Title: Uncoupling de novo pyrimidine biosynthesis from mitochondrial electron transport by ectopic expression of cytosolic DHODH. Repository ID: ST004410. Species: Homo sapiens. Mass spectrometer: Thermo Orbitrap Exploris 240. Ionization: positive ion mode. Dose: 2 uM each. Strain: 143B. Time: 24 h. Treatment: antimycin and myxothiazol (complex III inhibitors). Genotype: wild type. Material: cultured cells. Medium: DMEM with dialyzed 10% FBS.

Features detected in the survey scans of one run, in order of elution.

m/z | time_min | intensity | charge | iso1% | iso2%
622.408 | 1.18 | 2.2e5 | - | - | -
718.575 | 1.18 | 2.0e5 | 1 | 65 | -
744.590 | 1.18 | 1.7e5 | - | - | -
772.622 | 1.18 | 1.3e5 | 1 | 66 | -
718.538 | 1.18 | 1.3e5 | - | - | -
114.045 | 1.18 | 1.2e5 | - | - | -
791.563 | 1.18 | 1.2e5 | - | - | -
776.559 | 1.18 | 1.1e5 | - | - | -
594.377 | 1.18 | 1.0e5 | - | - | -
663.454 | 1.18 | 9.3e4 | - | - | -
432.178 | 1.18 | 8.5e4 | - | - | -
168.123 | 1.18 | 8.3e4 | - | - | -
788.618 | 1.20 | 6.7e5 | 1 | 46 | -
520.194 | 1.20 | 4.8e5 | - | - | -
470.347 | 1.20 | 4.7e5 | 1 | 32 | -
572.334 | 1.20 | 3.7e5 | - | - | -
813.684 | 1.20 | 2.1e5 | 1 | 65 | -
648.424 | 1.20 | 2.0e5 | - | - | -
811.604 | 1.20 | 2.0e5 | 1 | 70 | -
488.149 | 1.20 | 1.9e5 | - | - | -
383.218 | 1.20 | 1.9e5 | - | - | -
416.268 | 1.20 | 1.6e5 | - | - | -
774.600 | 1.20 | 1.6e5 | - | - | -
596.335 | 1.20 | 1.1e5 | - | - | -
178.107 | 1.20 | 9.3e4 | - | - | -
122.550 | 1.20 | 8.8e4 | - | - | -
339.289 | 1.20 | 8.6e4 | - | - | -
486.188 | 1.21 | 1.1e6 | - | - | -
472.172 | 1.21 | 3.7e5 | 1 | 29 | -
550.351 | 1.21 | 3.5e5 | - | - | -
442.162 | 1.21 | 2.6e5 | - | - | -
508.237 | 1.21 | 2.2e5 | - | - | -
454.162 | 1.21 | 2.1e5 | - | - | -
460.172 | 1.21 | 1.9e5 | - | - | -
269.247 | 1.21 | 1.5e5 | - | - | -
411.156 | 1.21 | 1.2e5 | - | - | -
594.313 | 1.21 | 1.1e5 | - | - | -
101.071 | 1.21 | 1.0e5 | - | - | -
476.204 | 1.21 | 9.0e4 | - | - | -
365.207 | 1.23 | 1.3e5 | - | - | -
350.327 | 1.23 | 8.7e4 | - | - | -
558.320 | 1.23 | 6.7e4 | - | - | -
213.095 | 1.23 | 6.1e4 | - | - | -
556.304 | 1.24 | 1.6e5 | - | - | -
484.327 | 1.24 | 1.2e5 | - | - | -
385.306 | 1.24 | 9.5e4 | - | - | -
216.067 | 1.24 | 7.5e4 | - | - | -
530.288 | 1.26 | 9.8e5 | 1 | 33 | -
277.180 | 1.26 | 8.3e5 | - | - | -
149.023 | 1.26 | 3.7e5 | - | - | -
329.154 | 1.26 | 2.2e5 | - | - | -
297.242 | 1.26 | 2.1e5 | - | - | -
336.311 | 1.26 | 1.7e5 | - | - | -
343.169 | 1.26 | 1.7e5 | - | - | -
380.337 | 1.26 | 1.6e5 | - | - | -
521.197 | 1.26 | 1.3e5 | - | - | -
313.159 | 1.26 | 1.1e5 | - | - | -
553.275 | 1.26 | 1.1e5 | - | - | -
299.185 | 1.26 | 1.1e5 | - | - | -
483.379 | 1.26 | 1.0e5 | - | - | -
256.175 | 1.26 | 8.7e4 | - | - | -
279.159 | 1.27 | 1.0e6 | 1 | 18 | -
259.190 | 1.27 | 4.1e5 | - | - | -
295.190 | 1.27 | 4.1e5 | - | - | -
267.172 | 1.27 | 3.0e5 | - | - | -
312.217 | 1.27 | 2.9e5 | - | - | -
524.335 | 1.27 | 1.7e5 | - | - | -
271.227 | 1.27 | 1.6e5 | - | - | -
552.270 | 1.27 | 1.1e5 | - | - | -
257.150 | 1.27 | 1.1e5 | - | - | -
345.185 | 1.27 | 1.1e5 | - | - | -
257.190 | 1.27 | 8.9e4 | - | - | -
304.248 | 1.27 | 8.6e4 | - | - | -
246.152 | 1.29 | 1.1e6 | 1 | 12 | -
328.212 | 1.29 | 4.0e5 | - | - | -
419.241 | 1.29 | 2.3e5 | - | - | -
381.148 | 1.29 | 1.4e5 | - | - | -
260.168 | 1.29 | 1.4e5 | - | - | -
205.086 | 1.29 | 1.3e5 | - | - | -
285.206 | 1.29 | 1.3e5 | - | - | -
356.280 | 1.29 | 1.3e5 | - | - | -
546.355 | 1.29 | 1.3e5 | - | - | -
384.238 | 1.29 | 1.1e5 | - | - | -
376.079 | 1.29 | 1.1e5 | - | - | -
316.212 | 1.29 | 1.1e5 | - | - | -
340.212 | 1.29 | 1.1e5 | - | - | -
237.112 | 1.29 | 1.1e5 | - | - | -
523.323 | 1.29 | 9.9e4 | - | - | -
271.190 | 1.29 | 9.5e4 | - | - | -
311.185 | 1.30 | 9.9e5 | 1 | 22 | -
221.117 | 1.30 | 8.7e5 | 1 | 19 | -
397.259 | 1.30 | 7.8e5 | - | - | -
293.175 | 1.30 | 2.6e5 | - | - | -
262.144 | 1.30 | 2.5e5 | - | - | -
554.288 | 1.30 | 2.4e5 | - | - | -
430.280 | 1.30 | 2.2e5 | - | - | -
269.211 | 1.30 | 2.0e5 | - | - | -
241.180 | 1.30 | 1.9e5 | - | - | -
524.299 | 1.30 | 1.8e5 | - | - | -
408.223 | 1.30 | 1.8e5 | - | - | -
309.206 | 1.30 | 1.7e5 | - | - | -
288.253 | 1.30 | 1.7e5 | - | - | -
400.280 | 1.30 | 1.6e5 | - | - | -
283.092 | 1.30 | 1.5e5 | - | - | -
325.201 | 1.30 | 1.5e5 | - | - | -
359.164 | 1.30 | 1.5e5 | - | - | -
415.211 | 1.30 | 1.4e5 | - | - | -
299.258 | 1.30 | 1.3e5 | - | - | -
165.055 | 1.30 | 1.3e5 | - | - | -
309.170 | 1.30 | 1.2e5 | - | - | -
244.137 | 1.30 | 1.2e5 | - | - | -
573.338 | 1.30 | 1.2e5 | - | - | -
548.335 | 1.30 | 1.2e5 | - | - | -
396.246 | 1.30 | 1.1e5 | - | - | -
500.322 | 1.30 | 1.1e5 | - | - | -
259.169 | 1.32 | 4.3e5 | 1 | 25 | -
369.170 | 1.32 | 3.6e5 | - | - | -
315.174 | 1.32 | 2.4e5 | - | - | -
344.243 | 1.32 | 2.4e5 | - | - | -
281.175 | 1.32 | 2.1e5 | - | - | -
232.137 | 1.32 | 1.8e5 | - | - | -
488.167 | 1.32 | 1.5e5 | - | - | -
342.264 | 1.32 | 1.3e5 | - | - | -
342.227 | 1.32 | 1.3e5 | - | - | -
508.304 | 1.32 | 1.3e5 | - | - | -
193.101 | 1.32 | 1.2e5 | - | - | -
231.159 | 1.32 | 1.1e5 | - | - | -
430.203 | 1.32 | 1.1e5 | - | - | -
522.210 | 1.32 | 1.1e5 | - | - | -
417.225 | 1.32 | 1.0e5 | - | - | -
370.259 | 1.32 | 8.2e4 | - | - | -
287.222 | 1.32 | 8.0e4 | - | - | -
570.356 | 1.32 | 7.9e4 | - | - | -
410.254 | 1.32 | 7.0e4 | - | - | -
255.159 | 1.34 | 3.4e5 | - | - | -
159.065 | 1.34 | 1.6e5 | - | - | -
445.233 | 1.34 | 1.5e5 | - | - | -
225.185 | 1.34 | 1.4e5 | - | - | -
265.180 | 1.34 | 1.4e5 | - | - | -
528.272 | 1.34 | 1.4e5 | - | - | -
267.159 | 1.34 | 1.3e5 | - | - | -
433.242 | 1.34 | 1.3e5 | - | - | -
404.264 | 1.34 | 1.3e5 | - | - | -
446.275 | 1.34 | 1.3e5 | - | - | -
404.189 | 1.34 | 1.3e5 | - | - | -
276.144 | 1.34 | 1.1e5 | - | - | -
551.354 | 1.34 | 1.0e5 | - | - | -
478.293 | 1.34 | 9.6e4 | - | - | -
148.097 | 1.34 | 8.5e4 | - | - | -
367.132 | 1.35 | 6.8e5 | 1 | 28 | -
522.319 | 1.35 | 3.3e5 | - | - | -
218.121 | 1.35 | 2.7e5 | - | - | -
272.186 | 1.35 | 2.6e5 | - | - | -
526.293 | 1.35 | 2.1e5 | - | - | -
308.222 | 1.35 | 2.0e5 | - | - | -
298.201 | 1.35 | 1.7e5 | - | - | -
448.136 | 1.35 | 1.6e5 | - | - | -
283.190 | 1.35 | 1.4e5 | - | - | -
295.227 | 1.35 | 1.3e5 | - | - | -
320.256 | 1.35 | 1.2e5 | - | - | -
269.175 | 1.35 | 1.1e5 | - | - | -
344.207 | 1.35 | 8.4e4 | - | - | -
295.210 | 1.37 | 3.8e5 | - | - | -
311.179 | 1.37 | 3.0e5 | - | - | -
237.185 | 1.37 | 2.7e5 | - | - | -
239.164 | 1.37 | 2.6e5 | - | - | -
429.248 | 1.37 | 2.1e5 | - | - | -
238.180 | 1.37 | 2.1e5 | - | - | -
386.254 | 1.37 | 2.1e5 | - | - | -
480.309 | 1.37 | 2.0e5 | - | - | -
249.206 | 1.37 | 1.9e5 | - | - | -
317.288 | 1.37 | 1.9e5 | - | - | -
177.055 | 1.37 | 1.9e5 | - | - | -
398.262 | 1.37 | 1.9e5 | - | - | -
235.154 | 1.37 | 1.8e5 | - | - | -
343.133 | 1.37 | 1.7e5 | - | - | -
236.113 | 1.37 | 1.6e5 | - | - | -
87.044 | 1.37 | 1.5e5 | - | - | -
185.153 | 1.37 | 1.5e5 | - | - | -
263.237 | 1.37 | 1.5e5 | - | - | -
282.279 | 1.37 | 1.3e5 | - | - | -
272.222 | 1.37 | 9.5e4 | - | - | -
327.174 | 1.37 | 9.5e4 | - | - | -
255.232 | 1.37 | 9.0e4 | - | - | -
113.060 | 1.37 | 8.8e4 | - | - | -
210.196 | 1.37 | 8.1e4 | - | - | -
292.175 | 1.37 | 6.9e4 | - | - | -
298.274 | 1.38 | 1.1e6 | 1 | 22 | -
502.293 | 1.38 | 9.5e5 | 1 | 34 | -
294.243 | 1.38 | 9.4e5 | 1 | 23 | -
312.253 | 1.38 | 6.7e5 | 1 | 23 | -
225.148 | 1.38 | 5.9e5 | 1 | 21 | -
494.324 | 1.38 | 5.1e5 | - | - | -
314.269 | 1.38 | 4.7e5 | 1 | 23 | -
105.070 | 1.38 | 4.0e5 | - | - | -
395.243 | 1.38 | 4.0e5 | - | - | -
292.227 | 1.38 | 3.5e5 | - | - | -
281.102 | 1.38 | 3.4e5 | - | - | -
432.238 | 1.38 | 3.3e5 | - | - | -
413.253 | 1.38 | 2.8e5 | - | - | -
